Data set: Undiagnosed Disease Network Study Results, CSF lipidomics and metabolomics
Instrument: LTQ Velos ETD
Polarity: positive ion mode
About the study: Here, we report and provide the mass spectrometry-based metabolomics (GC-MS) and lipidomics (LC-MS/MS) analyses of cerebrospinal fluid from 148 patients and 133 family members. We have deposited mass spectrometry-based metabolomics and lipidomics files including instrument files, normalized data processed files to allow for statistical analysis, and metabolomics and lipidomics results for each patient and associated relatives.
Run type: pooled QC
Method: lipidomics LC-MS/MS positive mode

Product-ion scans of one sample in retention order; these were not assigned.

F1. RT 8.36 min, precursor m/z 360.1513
- Strong (20-100%): 343.1938	325.1410
- Weak (0-20%): 149.9590	342.2925	341.3742	315.2421	133.0435	300.1072	287.1368	328.3244

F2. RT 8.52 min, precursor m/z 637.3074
- Strong (20-100%): 581.2442	525.1812
- Weak (0-20%): 637.3038	393.0876	337.0248	469.1188

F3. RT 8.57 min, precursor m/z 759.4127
- Strong (20-100%): 283.2639	284.2672
- Weak (0-20%): 401.2101	133.0863	701.3597	177.1127

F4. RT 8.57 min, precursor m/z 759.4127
- Strong (20-100%): 701.3765	741.5125	742.5289	283.2253
- Weak (0-20%): 284.2623	700.7313	415.2462

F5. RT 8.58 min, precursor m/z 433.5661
- Strong (20-100%): 133.0836
- Weak (0-20%): 133.1085	114.0666

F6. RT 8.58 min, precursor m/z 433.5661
- Strong (20-100%): 133.0944
- Weak (0-20%): 414.9726	416.2217	114.1391

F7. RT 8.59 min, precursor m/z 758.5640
- Strong (20-100%): 741.5635	283.2573	701.4120
- Weak (0-20%): 740.6392	742.6054	415.3599

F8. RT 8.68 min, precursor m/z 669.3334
- Strong (20-100%): 369.1842	613.2714	557.2082	669.3347	313.1212
- Weak (0-20%): 181.0268	283.1105	245.0948	501.1462	383.1997

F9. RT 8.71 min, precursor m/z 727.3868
- Strong (20-100%): 727.3967	669.3312	709.5424	667.3030	671.2284
- Weak (0-20%): 642.1019	427.1473	708.6808	691.1472	653.3052

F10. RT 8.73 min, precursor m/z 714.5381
- Strong (20-100%): 697.4520	669.3199	283.2108
- Weak (0-20%): 613.2651

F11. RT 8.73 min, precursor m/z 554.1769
- Strong (20-100%): 255.2329	326.3918	133.0864
- Weak (0-20%): 295.1945	177.1141	332.9317	357.0115	225.2565	103.9285	359.3396

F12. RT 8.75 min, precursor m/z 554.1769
- Strong (20-100%): 537.3312	536.3438
- Weak (0-20%): 494.2444	493.4207	469.1313	535.3370	496.3719	295.1219	495.2411	326.3161
